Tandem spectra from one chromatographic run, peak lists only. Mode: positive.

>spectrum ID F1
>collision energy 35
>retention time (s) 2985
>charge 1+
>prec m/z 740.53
597.51  16
599.48  100
600.48  32
627.50  3
723.30  2
$$$$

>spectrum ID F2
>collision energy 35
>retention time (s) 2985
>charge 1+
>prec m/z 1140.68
1010.53  4
1053.76  4
1081.68  100
1082.69  57
1083.72  19
1084.66  8
1111.55  3
1121.71  35
1122.72  22
1123.73  7
$$$$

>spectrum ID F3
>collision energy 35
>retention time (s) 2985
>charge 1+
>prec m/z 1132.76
892.50  2
1043.53  3
1101.48  100
1102.62  3
$$$$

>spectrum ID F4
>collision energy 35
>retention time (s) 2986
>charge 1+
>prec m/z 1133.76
665.32  2
1043.53  3
1044.55  3
1101.47  100
1102.52  45
$$$$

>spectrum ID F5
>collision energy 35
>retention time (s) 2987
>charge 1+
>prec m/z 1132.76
665.40  3
1043.55  5
1101.43  100
1102.55  4
$$$$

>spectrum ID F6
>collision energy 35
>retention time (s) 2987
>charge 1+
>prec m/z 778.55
349.61  26
371.21  27
457.25  25
500.45  40
504.91  30
575.65  26
617.44  29
743.10  100
759.44  48
760.38  26
$$$$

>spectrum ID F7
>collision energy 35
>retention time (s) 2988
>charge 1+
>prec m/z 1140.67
1010.66  6
1053.70  3
1081.66  100
1082.64  58
1083.68  24
1084.73  6
1111.62  3
1121.74  38
1122.72  23
1123.68  10
$$$$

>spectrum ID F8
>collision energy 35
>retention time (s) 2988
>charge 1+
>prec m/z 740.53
597.49  17
599.50  100
600.49  29
629.62  2
723.28  4
$$$$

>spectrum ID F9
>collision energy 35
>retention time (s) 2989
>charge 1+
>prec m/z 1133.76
1044.56  3
1101.47  100
1102.51  50
$$$$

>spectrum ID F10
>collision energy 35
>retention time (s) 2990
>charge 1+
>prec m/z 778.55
500.32  79
518.59  49
519.40  45
553.90  42
595.95  100
596.82  38
601.64  47
637.63  39
648.60  51
758.71  40
$$$$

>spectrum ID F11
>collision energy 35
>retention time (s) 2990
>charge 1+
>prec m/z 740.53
597.53  17
599.49  100
600.57  26
627.46  3
629.55  4
723.36  3
$$$$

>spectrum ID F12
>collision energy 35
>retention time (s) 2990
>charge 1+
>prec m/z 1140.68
1010.67  5
1053.63  3
1081.67  100
1082.63  50
1083.62  22
1084.68  7
1111.63  3
1121.75  35
1122.70  21
1123.65  8
$$$$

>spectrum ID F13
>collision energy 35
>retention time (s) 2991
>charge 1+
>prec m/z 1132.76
665.35  3
1043.59  3
1101.43  100
1102.29  3
$$$$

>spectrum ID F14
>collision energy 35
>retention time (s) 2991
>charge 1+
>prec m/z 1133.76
665.39  3
666.39  2
1043.52  3
1101.43  100
1102.57  48
$$$$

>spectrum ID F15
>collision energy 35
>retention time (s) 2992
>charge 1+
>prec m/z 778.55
386.96  42
575.69  42
576.52  28
665.56  42
711.52  47
731.49  29
741.06  36
758.64  35
759.57  100
760.46  79
$$$$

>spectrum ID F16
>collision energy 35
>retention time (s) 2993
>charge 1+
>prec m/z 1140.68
1010.52  5
1053.59  5
1081.62  100
1082.73  61
1083.70  21
1084.75  5
1121.64  37
1122.66  24
1123.72  8
1124.63  3
$$$$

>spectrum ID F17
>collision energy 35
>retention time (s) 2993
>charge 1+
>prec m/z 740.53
597.43  20
599.51  100
600.59  38
627.43  4
629.60  3
723.46  3
$$$$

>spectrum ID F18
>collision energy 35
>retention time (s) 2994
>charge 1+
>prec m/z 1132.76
665.48  3
1043.58  6
1101.46  100
1102.57  3
$$$$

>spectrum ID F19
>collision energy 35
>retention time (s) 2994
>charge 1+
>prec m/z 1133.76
1043.34  2
1044.43  2
1101.44  100
1102.49  47
$$$$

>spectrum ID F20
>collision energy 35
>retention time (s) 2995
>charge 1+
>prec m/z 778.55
309.23  39
500.59  98
568.08  40
569.07  56
575.46  43
601.92  49
665.28  100
720.56  42
759.44  74
761.56  48
$$$$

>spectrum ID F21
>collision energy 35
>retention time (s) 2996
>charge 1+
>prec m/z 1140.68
1010.65  4
1053.66  2
1081.65  100
1082.67  53
1083.65  17
1084.66  7
1111.69  3
1121.71  34
1122.69  20
1123.76  9
$$$$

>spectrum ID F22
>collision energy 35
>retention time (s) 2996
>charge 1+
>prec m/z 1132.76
1043.59  3
1101.51  100
1102.50  3
$$$$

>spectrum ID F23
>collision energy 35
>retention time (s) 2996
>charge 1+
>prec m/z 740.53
596.86  3
597.62  17
599.50  100
600.62  30
627.48  4
628.56  2
629.48  3
723.29  3
$$$$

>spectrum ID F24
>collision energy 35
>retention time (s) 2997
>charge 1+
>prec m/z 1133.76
1044.66  2
1101.54  100
1102.54  50
$$$$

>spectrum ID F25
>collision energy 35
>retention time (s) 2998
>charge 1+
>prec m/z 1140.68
1010.48  5
1011.62  3
1053.69  3
1081.63  100
1082.66  54
1083.68  17
1084.73  6
1121.63  40
1122.66  23
1123.73  9
$$$$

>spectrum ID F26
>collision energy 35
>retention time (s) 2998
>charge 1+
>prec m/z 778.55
500.40  41
518.37  63
549.35  39
577.60  47
583.29  36
665.28  50
669.48  64
724.00  78
740.49  35
759.27  100
$$$$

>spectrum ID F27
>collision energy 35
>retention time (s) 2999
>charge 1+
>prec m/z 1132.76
665.38  4
1043.37  4
1101.45  100
1102.50  4
$$$$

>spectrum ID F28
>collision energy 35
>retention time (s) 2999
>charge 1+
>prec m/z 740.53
597.47  20
599.51  100
600.55  30
627.58  5
629.06  2
629.68  3
723.47  3
$$$$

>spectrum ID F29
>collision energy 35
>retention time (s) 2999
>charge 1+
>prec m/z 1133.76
665.27  3
1043.77  2
1044.60  2
1101.47  100
1102.52  44
$$$$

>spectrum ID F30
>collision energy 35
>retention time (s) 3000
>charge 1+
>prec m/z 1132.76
665.38  4
1043.49  6
1101.54  100
1102.61  3
$$$$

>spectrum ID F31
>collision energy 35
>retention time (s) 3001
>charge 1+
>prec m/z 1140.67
1010.73  4
1081.64  100
1082.64  55
1083.66  23
1084.76  6
1111.76  3
1121.71  37
1122.71  20
1123.70  8
1124.69  3
$$$$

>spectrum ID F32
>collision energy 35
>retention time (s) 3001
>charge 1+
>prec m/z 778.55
365.27  41
501.68  49
518.44  69
519.50  43
575.68  100
637.55  37
729.71  38
740.94  34
760.49  68
761.56  41
$$$$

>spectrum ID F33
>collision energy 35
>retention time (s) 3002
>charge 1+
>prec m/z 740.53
597.51  16
599.47  100
600.49  26
627.45  4
629.68  3
723.50  3
$$$$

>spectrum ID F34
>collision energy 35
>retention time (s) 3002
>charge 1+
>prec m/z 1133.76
1043.60  2
1101.48  100
1102.48  51
$$$$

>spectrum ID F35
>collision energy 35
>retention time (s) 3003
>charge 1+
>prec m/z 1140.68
1010.63  6
1053.58  2
1081.69  100
1082.71  55
1083.66  22
1084.72  6
1111.58  3
1121.65  33
1122.68  22
1123.79  10
$$$$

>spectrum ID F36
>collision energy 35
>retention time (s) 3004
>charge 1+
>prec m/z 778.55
378.14  57
500.36  87
518.47  55
572.89  73
595.55  46
596.54  52
665.57  67
689.45  45
727.56  100
741.56  63
$$$$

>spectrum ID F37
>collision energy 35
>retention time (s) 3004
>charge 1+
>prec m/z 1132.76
665.44  4
1043.40  4
1083.87  2
1101.43  100
1102.67  3
$$$$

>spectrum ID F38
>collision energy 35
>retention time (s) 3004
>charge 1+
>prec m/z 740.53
597.45  20
599.44  100
600.65  31
629.18  5
723.28  4
$$$$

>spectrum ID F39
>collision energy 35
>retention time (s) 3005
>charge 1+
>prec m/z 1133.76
1043.48  3
1044.43  3
1101.48  100
1102.47  50
$$$$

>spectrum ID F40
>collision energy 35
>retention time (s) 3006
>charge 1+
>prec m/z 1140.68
1010.69  3
1011.77  3
1053.85  3
1081.64  100
1082.68  58
1083.68  21
1084.67  5
1121.71  35
1122.70  21
1123.73  9
$$$$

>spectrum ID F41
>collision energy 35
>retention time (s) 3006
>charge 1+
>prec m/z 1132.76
665.27  2
1043.68  3
1101.43  100
1102.50  2
$$$$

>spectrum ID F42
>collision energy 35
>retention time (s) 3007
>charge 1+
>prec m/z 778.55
500.44  86
595.53  59
665.61  42
667.07  44
667.71  36
700.95  42
741.56  42
758.89  72
760.47  100
761.43  41
$$$$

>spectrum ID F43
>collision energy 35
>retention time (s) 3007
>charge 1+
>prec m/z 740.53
597.51  22
599.47  100
600.54  29
627.55  5
629.42  4
723.42  4
$$$$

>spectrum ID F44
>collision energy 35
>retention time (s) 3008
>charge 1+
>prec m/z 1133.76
1043.55  3
1101.50  100
1102.52  47
$$$$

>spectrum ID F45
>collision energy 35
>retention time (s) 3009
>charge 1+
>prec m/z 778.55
512.14  48
521.50  65
548.71  100
575.90  56
587.55  31
635.49  47
637.45  30
707.78  41
742.11  62
767.49  35
$$$$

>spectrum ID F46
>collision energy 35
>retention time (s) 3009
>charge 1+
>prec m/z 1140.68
1010.57  6
1053.56  4
1081.61  100
1082.67  61
1083.62  22
1084.74  6
1121.71  33
1122.65  23
1123.61  11
1124.82  4
$$$$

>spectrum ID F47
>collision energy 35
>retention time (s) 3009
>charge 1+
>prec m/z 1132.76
665.30  4
1043.49  5
1101.45  100
1102.59  4
$$$$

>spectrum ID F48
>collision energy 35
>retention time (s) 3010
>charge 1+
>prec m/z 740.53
597.49  25
598.51  2
599.50  100
600.55  33
626.75  3
627.57  5
628.90  3
629.51  2
723.05  4
$$$$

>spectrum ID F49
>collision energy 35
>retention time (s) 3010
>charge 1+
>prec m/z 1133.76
1043.45  3
1044.51  2
1101.47  100
1102.61  45
$$$$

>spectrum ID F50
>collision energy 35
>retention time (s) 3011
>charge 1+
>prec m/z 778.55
304.22  99
521.79  71
575.43  71
636.78  65
645.98  100
647.47  67
661.79  86
744.32  86
759.49  83
760.45  85
$$$$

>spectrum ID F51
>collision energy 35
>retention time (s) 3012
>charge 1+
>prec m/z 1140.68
1010.64  5
1053.75  4
1081.67  100
1082.69  52
1083.61  16
1084.66  6
1111.69  3
1121.78  33
1122.75  17
1123.74  8
$$$$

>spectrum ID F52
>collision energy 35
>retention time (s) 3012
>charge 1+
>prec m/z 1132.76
665.31  2
1043.58  3
1101.42  100
1102.32  5
$$$$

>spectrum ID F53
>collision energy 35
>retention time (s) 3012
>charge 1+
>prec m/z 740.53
596.86  4
597.55  23
599.44  100
600.49  33
627.22  3
628.01  2
629.65  2
723.48  3
$$$$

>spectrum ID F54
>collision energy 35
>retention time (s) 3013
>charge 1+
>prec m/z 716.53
571.44  4
572.81  2
573.49  13
575.48  100
576.61  35
603.62  2
$$$$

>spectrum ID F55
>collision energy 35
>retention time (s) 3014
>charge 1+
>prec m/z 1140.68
1010.62  6
1011.58  4
1054.75  4
1081.65  100
1082.65  59
1083.68  23
1084.72  6
1121.65  38
1122.70  26
1123.74  7
$$$$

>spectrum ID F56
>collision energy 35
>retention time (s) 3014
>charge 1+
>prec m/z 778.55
308.39  88
331.20  60
401.09  92
429.32  61
457.32  59
557.56  65
576.72  72
653.70  59
741.19  66
759.24  100
$$$$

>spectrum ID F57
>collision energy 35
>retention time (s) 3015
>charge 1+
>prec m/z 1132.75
665.29  4
1043.55  5
1083.73  2
1101.47  100
1102.56  5
$$$$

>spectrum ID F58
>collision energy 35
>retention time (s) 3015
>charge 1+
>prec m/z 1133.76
1101.49  100
1102.46  55
$$$$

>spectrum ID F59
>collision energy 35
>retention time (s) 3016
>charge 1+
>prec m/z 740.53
595.40  3
597.45  27
599.48  100
600.53  37
627.55  4
629.66  6
723.62  2
$$$$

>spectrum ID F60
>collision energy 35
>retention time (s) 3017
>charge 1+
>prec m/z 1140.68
1010.58  4
1011.64  3
1053.75  4
1081.67  100
1082.61  54
1083.65  23
1084.79  6
1121.67  35
1122.69  26
1123.73  9
$$$$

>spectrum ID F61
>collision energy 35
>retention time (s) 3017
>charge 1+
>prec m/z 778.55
373.35  58
500.33  57
660.21  66
667.76  97
700.83  54
725.45  84
729.51  71
742.30  53
759.31  58
760.42  100
$$$$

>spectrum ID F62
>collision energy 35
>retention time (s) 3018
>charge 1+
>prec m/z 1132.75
1043.49  3
1101.49  100
1102.58  4
$$$$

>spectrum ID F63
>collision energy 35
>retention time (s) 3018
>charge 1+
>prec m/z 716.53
573.53  11
575.50  100
576.59  36
$$$$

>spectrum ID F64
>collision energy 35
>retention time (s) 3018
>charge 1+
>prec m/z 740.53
373.49  3
597.48  29
599.46  100
600.48  41
627.50  5
628.81  2
629.55  5
723.05  2
$$$$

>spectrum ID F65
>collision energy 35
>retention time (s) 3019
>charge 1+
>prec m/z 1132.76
1043.49  3
1101.48  100
1102.48  5
$$$$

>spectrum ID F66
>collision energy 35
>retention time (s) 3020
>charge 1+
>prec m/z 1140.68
1010.55  4
1053.71  3
1081.68  100
1082.73  52
1083.69  21
1084.71  5
1121.11  3
1121.71  30
1122.67  23
1123.73  8
$$$$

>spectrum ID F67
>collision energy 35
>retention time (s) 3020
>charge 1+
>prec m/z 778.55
431.86  48
500.44  100
537.39  50
575.41  66
619.58  71
665.35  60
667.60  76
742.47  73
759.15  72
761.48  47
$$$$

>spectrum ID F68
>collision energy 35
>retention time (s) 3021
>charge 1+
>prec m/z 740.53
597.46  28
598.88  10
599.57  100
600.62  43
627.62  3
629.56  10
723.21  4
$$$$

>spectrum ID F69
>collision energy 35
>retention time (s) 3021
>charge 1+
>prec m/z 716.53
571.55  2
573.61  7
575.50  100
576.54  32
$$$$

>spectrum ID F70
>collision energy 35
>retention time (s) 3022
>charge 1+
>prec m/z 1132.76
665.54  3
1043.41  6
1101.45  100
1102.52  3
$$$$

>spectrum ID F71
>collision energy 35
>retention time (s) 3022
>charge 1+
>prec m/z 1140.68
1010.59  5
1053.61  4
1081.07  8
1081.69  100
1082.71  62
1083.71  25
1084.73  8
1121.69  44
1122.67  21
1123.66  9
$$$$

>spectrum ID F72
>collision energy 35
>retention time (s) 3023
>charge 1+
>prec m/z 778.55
500.44  77
504.29  74
575.54  74
595.37  100
614.45  76
665.61  89
666.37  72
741.97  98
758.65  78
759.57  77
$$$$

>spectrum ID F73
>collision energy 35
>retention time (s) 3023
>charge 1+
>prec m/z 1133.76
1043.34  2
1044.44  3
1101.51  100
1102.54  47
$$$$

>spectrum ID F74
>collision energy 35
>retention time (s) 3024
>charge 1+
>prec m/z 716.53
571.55  4
573.50  11
575.50  100
576.60  32
$$$$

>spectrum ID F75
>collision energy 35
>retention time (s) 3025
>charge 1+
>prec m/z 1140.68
1010.59  4
1053.61  4
1081.62  100
1082.67  63
1083.69  22
1084.71  6
1121.72  41
1122.69  24
1123.64  10
1124.76  4
$$$$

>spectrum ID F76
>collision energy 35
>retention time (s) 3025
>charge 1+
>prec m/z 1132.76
665.24  4
1043.52  4
1083.63  2
1101.41  100
1102.56  3
$$$$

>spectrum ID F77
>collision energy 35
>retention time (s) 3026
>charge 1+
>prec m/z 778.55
326.89  55
401.57  59
532.33  49
693.50  87
707.26  52
719.70  55
746.97  73
759.78  88
760.67  100
761.70  53
$$$$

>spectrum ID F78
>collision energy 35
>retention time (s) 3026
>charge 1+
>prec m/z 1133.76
1043.51  2
1101.48  100
1102.49  49
$$$$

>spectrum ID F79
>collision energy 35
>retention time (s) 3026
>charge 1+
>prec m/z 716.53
573.58  12
575.46  100
576.57  32
$$$$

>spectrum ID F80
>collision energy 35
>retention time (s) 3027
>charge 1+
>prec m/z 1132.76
665.35  2
1043.60  3
1083.48  2
1101.46  100
1102.37  3
$$$$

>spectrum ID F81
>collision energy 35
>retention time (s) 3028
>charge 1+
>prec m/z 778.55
234.86  28
500.37  100
505.07  41
548.35  34
578.01  28
589.62  38
666.58  27
680.14  29
716.31  40
741.59  45
$$$$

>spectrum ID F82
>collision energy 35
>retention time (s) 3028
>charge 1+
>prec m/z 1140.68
1010.66  5
1011.71  3
1081.70  100
1082.69  59
1083.69  20
1084.69  7
1121.69  40
1122.71  23
1123.77  8
1124.70  3
$$$$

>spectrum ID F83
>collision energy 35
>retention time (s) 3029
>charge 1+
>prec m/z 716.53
571.64  2
573.62  10
575.48  100
576.50  35
$$$$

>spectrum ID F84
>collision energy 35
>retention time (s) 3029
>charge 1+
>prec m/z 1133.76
1044.45  2
1101.49  100
1102.53  49
$$$$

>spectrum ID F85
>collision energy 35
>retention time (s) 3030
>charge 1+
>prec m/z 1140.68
1010.70  5
1011.58  2
1053.60  3
1081.63  100
1082.69  50
1083.69  20
1084.72  6
1121.68  39
1122.71  19
1123.76  7
$$$$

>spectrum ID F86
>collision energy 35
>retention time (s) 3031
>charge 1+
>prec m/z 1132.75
1043.47  4
1101.45  100
1102.39  4
$$$$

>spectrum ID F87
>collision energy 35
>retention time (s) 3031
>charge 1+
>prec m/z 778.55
264.89  49
419.56  73
548.07  60
549.15  73
575.65  57
622.53  100
648.55  47
664.59  49
667.66  61
743.42  71
$$$$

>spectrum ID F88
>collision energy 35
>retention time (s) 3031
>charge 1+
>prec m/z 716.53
573.52  10
575.47  100
576.61  34
$$$$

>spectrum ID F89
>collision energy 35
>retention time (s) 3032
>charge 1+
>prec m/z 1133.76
665.24  2
1043.50  3
1044.49  2
1101.49  100
1102.51  55
$$$$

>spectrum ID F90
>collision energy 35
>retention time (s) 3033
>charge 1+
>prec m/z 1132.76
665.39  2
1043.66  4
1101.46  100
1102.47  4
$$$$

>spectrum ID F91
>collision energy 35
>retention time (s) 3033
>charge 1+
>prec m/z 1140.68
1010.47  4
1053.68  3
1081.65  100
1082.74  57
1083.70  22
1084.69  6
1111.74  3
1121.69  37
1122.67  21
1123.70  8
$$$$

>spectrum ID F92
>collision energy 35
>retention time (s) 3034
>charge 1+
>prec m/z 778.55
500.49  60
501.34  47
599.55  36
665.44  31
680.46  41
699.63  45
711.29  30
719.40  74
759.36  33
760.49  100
$$$$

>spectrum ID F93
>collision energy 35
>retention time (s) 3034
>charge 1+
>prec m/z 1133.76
665.28  2
1043.40  3
1044.57  2
1101.46  100
1102.48  49
$$$$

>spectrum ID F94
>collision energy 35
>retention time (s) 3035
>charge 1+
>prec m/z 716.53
571.56  2
573.46  12
575.48  100
576.52  31
$$$$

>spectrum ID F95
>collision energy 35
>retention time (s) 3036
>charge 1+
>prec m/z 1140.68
1010.61  4
1053.67  4
1081.65  100
1082.70  64
1083.70  24
1084.75  7
1121.65  48
1122.67  24
1123.61  8
1124.75  3
$$$$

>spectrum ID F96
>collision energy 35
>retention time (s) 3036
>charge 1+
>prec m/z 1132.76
665.43  3
1043.48  5
1083.70  2
1101.45  100
1102.47  3
$$$$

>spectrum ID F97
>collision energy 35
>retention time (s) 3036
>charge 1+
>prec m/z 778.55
341.45  33
467.42  33
500.47  100
518.34  38
575.47  66
603.54  82
619.09  31
665.80  33
759.30  70
760.40  45
$$$$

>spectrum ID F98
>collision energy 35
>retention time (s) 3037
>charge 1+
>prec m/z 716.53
571.64  2
573.45  14
575.49  100
576.51  34
$$$$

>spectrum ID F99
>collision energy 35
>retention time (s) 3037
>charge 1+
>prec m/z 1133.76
1043.46  2
1044.62  3
1101.51  100
1102.51  47
$$$$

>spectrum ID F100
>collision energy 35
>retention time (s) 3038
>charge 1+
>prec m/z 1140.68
1010.58  5
1053.61  4
1054.77  2
1081.70  100
1082.70  57
1083.70  23
1084.79  6
1121.68  40
1122.72  22
1123.68  10
$$$$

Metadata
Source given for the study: Glycine max
MS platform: LTQ-FT (Thermo Fisher Scientific)
Run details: cultivar: Koitozairai; organism: Glycine max; tissue: green seed
Dataset: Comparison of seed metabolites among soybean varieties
